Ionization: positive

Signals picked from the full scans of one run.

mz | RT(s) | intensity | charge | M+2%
143.965 | 7 | 1.9e1 | - | -
142.962 | 8 | 1.5e1 | - | -
158.005 | 9 | 1.6e1 | - | -
115.966 | 10 | 1.4e1 | - | -
142.966 | 11 | 1.7e1 | - | -
117.938 | 13 | 2.3e1 | - | -
158.010 | 16 | 1.9e1 | - | -
135.949 | 16 | 1.6e1 | - | -
186.961 | 16 | 3.2e1 | - | -
145.934 | 16 | 2.8e1 | - | -
182.972 | 19 | 1.6e1 | - | -
143.961 | 22 | 2.6e1 | - | -
140.967 | 23 | 1.3e1 | - | -
112.961 | 26 | 1.9e1 | - | -
186.963 | 27 | 3.5e1 | - | -
117.937 | 28 | 2.9e1 | - | -
158.008 | 28 | 1.3e1 | - | -
142.963 | 32 | 1.5e1 | - | -
114.970 | 35 | 1.5e1 | - | -
143.965 | 36 | 2.6e1 | - | -
145.932 | 36 | 2.3e1 | - | -
241.890 | 36 | 1.5e1 | - | -
139.969 | 37 | 1.5e1 | - | -
112.959 | 37 | 1.3e1 | - | -
135.949 | 38 | 1.6e1 | - | -
142.968 | 39 | 1.5e1 | - | -
143.967 | 40 | 2.5e1 | - | -
146.171 | 41 | 5.1e1 | - | -
614.878 | 42 | 5.6e1 | - | -
105.006 | 42 | 3.3e1 | - | -
153.041 | 42 | 2.1e1 | - | -
597.843 | 42 | 1.8e1 | - | -
452.907 | 43 | 5.2e1 | - | -
443.880 | 43 | 5.2e1 | - | -
296.948 | 43 | 5.1e1 | - | -
327.902 | 43 | 5.0e1 | - | -
481.864 | 43 | 5.0e1 | - | -
133.001 | 43 | 4.7e1 | - | -
785.820 | 43 | 4.6e1 | - | -
483.859 | 43 | 4.4e1 | - | -
868.849 | 43 | 3.9e1 | - | -
354.941 | 43 | 2.9e1 | - | -
872.833 | 43 | 2.9e1 | - | -
115.995 | 43 | 2.7e1 | - | -
731.774 | 43 | 2.6e1 | - | -
243.012 | 43 | 2.6e1 | - | -
841.845 | 43 | 2.4e1 | - | -
356.934 | 43 | 2.2e1 | - | -
984.816 | 43 | 2.0e1 | - | -
145.943 | 43 | 1.9e1 | - | -
637.814 | 43 | 1.7e1 | - | -
110.312 | 43 | 1.7e1 | - | -
985.794 | 43 | 1.5e1 | - | -
411.931 | 43 | 5.2e1 | - | -
263.940 | 43 | 5.2e1 | - | -
301.908 | 43 | 4.7e1 | - | -
451.910 | 43 | 4.4e1 | - | -
475.786 | 43 | 3.8e1 | - | -
645.856 | 43 | 3.8e1 | - | -
757.839 | 43 | 3.7e1 | - | -
704.806 | 43 | 3.5e1 | - | -
754.867 | 43 | 3.3e1 | - | -
152.043 | 43 | 3.2e1 | - | -
870.830 | 43 | 3.1e1 | - | -
272.948 | 43 | 2.9e1 | - | -
473.839 | 43 | 2.8e1 | - | -
787.809 | 43 | 2.6e1 | - | -
788.789 | 43 | 2.6e1 | - | -
423.957 | 43 | 1.5e1 | - | -
536.889 | 43 | 1.4e1 | - | -
300.908 | 44 | 5.5e1 | - | -
450.909 | 44 | 4.9e1 | - | -
610.895 | 44 | 4.5e1 | - | -
110.266 | 44 | 4.4e1 | - | -
582.898 | 44 | 3.7e1 | - | -
123.045 | 44 | 3.6e1 | - | -
232.930 | 44 | 3.4e1 | - | -
584.902 | 44 | 3.4e1 | - | -
698.872 | 44 | 1.9e1 | - | -
117.948 | 44 | 4.1e1 | - | -
222.918 | 44 | 2.6e1 | - | -
616.855 | 44 | 2.1e1 | - | -
348.782 | 51 | 5.8e1 | - | -
120.068 | 51 | 4.6e1 | - | -
298.999 | 51 | 3.0e1 | - | -
322.975 | 51 | 1.9e1 | - | -
320.972 | 52 | 1.9e1 | - | -
169.063 | 52 | 4.0e1 | - | -
118.089 | 52 | 2.7e1 | - | -
564.223 | 53 | 5.9e1 | - | -
231.028 | 55 | 6.1e1 | - | -
111.047 | 55 | 4.8e1 | - | -
149.069 | 55 | 3.7e1 | - | -
448.173 | 55 | 5.3e1 | - | -
1192.381 | 55 | 2.9e1 | - | -
664.198 | 56 | 6.3e1 | - | -
1227.378 | 56 | 5.4e1 | - | -
332.139 | 56 | 5.3e1 | - | -
152.062 | 56 | 4.9e1 | - | -
432.178 | 56 | 4.9e1 | - | -
696.227 | 56 | 5.1e1 | 2 | -
558.095 | 56 | 4.7e1 | - | -
1579.512 | 56 | 4.7e1 | - | -
322.087 | 56 | 4.6e1 | - | -
712.202 | 56 | 4.6e1 | 2 | -
883.260 | 56 | 4.3e1 | - | -
1570.491 | 56 | 4.1e1 | - | -
265.024 | 56 | 3.6e1 | - | -
112.053 | 56 | 3.5e1 | - | -
1407.951 | 56 | 3.0e1 | - | -
115.043 | 56 | 2.5e1 | - | -
134.048 | 57 | 5.9e1 | - | -
455.114 | 57 | 5.1e1 | - | -
106.054 | 57 | 1.4e1 | - | -
776.115 | 58 | 3.4e1 | - | -
781.161 | 58 | 2.6e1 | - | -
553.058 | 58 | 2.4e1 | - | -
354.105 | 58 | 2.1e1 | - | -
499.113 | 58 | 3.0e1 | - | -
280.949 | 59 | 4.5e1 | - | -
157.015 | 59 | 3.6e1 | - | -
256.135 | 59 | 2.3e1 | - | -
518.004 | 59 | 2.1e1 | - | -
169.018 | 59 | 5.7e1 | - | -
607.091 | 59 | 5.5e1 | - | -
244.997 | 59 | 5.4e1 | - | -
519.011 | 59 | 3.6e1 | - | -
569.118 | 60 | 2.5e1 | - | -
897.094 | 60 | 2.4e1 | - | -
203.056 | 60 | 2.3e1 | - | -
433.032 | 60 | 1.8e1 | - | -
125.026 | 60 | 1.8e1 | - | -
210.944 | 60 | 1.7e1 | - | -
438.032 | 60 | 1.5e1 | - | -
758.989 | 60 | 1.3e1 | - | -
501.042 | 61 | 4.8e1 | - | -
463.075 | 61 | 2.4e1 | - | -
836.142 | 61 | 3.0e1 | - | -
533.072 | 61 | 2.0e1 | - | -
145.055 | 62 | 2.8e1 | - | -
261.049 | 62 | 4.7e1 | - | -
775.145 | 62 | 2.3e1 | - | -
541.143 | 62 | 1.6e1 | - | -
435.018 | 62 | 1.3e1 | - | -
837.138 | 63 | 4.0e1 | - | -
476.162 | 63 | 3.6e1 | - | -
367.106 | 63 | 2.5e1 | - | -
777.125 | 63 | 2.4e1 | - | -
448.163 | 63 | 2.2e1 | - | -
397.045 | 63 | 2.1e1 | - | -
433.016 | 63 | 2.5e1 | - | -
874.090 | 63 | 2.3e1 | - | -
325.123 | 64 | 2.1e1 | - | -
499.122 | 64 | 2.4e1 | - | -
279.049 | 64 | 2.3e1 | - | -
276.132 | 64 | 1.5e1 | - | -
553.056 | 64 | 1.5e1 | - | -
275.998 | 65 | 4.2e1 | - | -
368.007 | 66 | 1.6e1 | - | -
115.040 | 66 | 1.3e1 | - | -
530.073 | 66 | 1.2e1 | - | -
531.075 | 66 | 2.2e1 | - | -
261.056 | 67 | 3.2e1 | - | -
157.015 | 68 | 4.2e1 | - | -
322.977 | 69 | 2.8e1 | - | -
189.042 | 69 | 1.5e1 | - | -
143.039 | 69 | 1.3e1 | - | -
205.955 | 70 | 2.1e1 | - | -
324.016 | 70 | 1.8e1 | - | -
231.977 | 70 | 1.5e1 | - | -
333.967 | 71 | 1.6e1 | - | -
229.973 | 71 | 1.3e1 | - | -
363.006 | 71 | 5.0e1 | - | -
527.171 | 71 | 2.2e1 | - | -
242.994 | 72 | 2.7e1 | - | -
129.021 | 72 | 2.7e1 | - | -
141.965 | 73 | 2.7e1 | - | -
230.994 | 73 | 2.3e1 | - | -
147.078 | 73 | 2.0e1 | - | -
133.038 | 73 | 1.7e1 | - | -
276.126 | 74 | 4.9e1 | - | -
325.049 | 74 | 3.9e1 | - | -
150.069 | 74 | 1.7e1 | - | -
276.122 | 74 | 4.2e1 | - | -
130.972 | 75 | 1.3e1 | - | -
383.082 | 76 | 3.9e1 | - | -
113.966 | 76 | 1.5e1 | - | -
514.128 | 77 | 2.4e1 | - | -
215.019 | 77 | 1.9e1 | - | -
245.122 | 77 | 1.6e1 | - | -
158.971 | 77 | 1.3e1 | - | -
543.138 | 77 | 3.4e1 | - | -
128.951 | 77 | 1.9e1 | - | -
460.205 | 78 | 2.2e1 | - | -
152.062 | 79 | 5.1e1 | - | -
136.066 | 79 | 4.6e1 | - | -
115.044 | 79 | 2.2e1 | - | -
261.061 | 79 | 5.3e1 | - | -
217.134 | 80 | 5.3e1 | - | -
124.043 | 80 | 4.5e1 | - | -
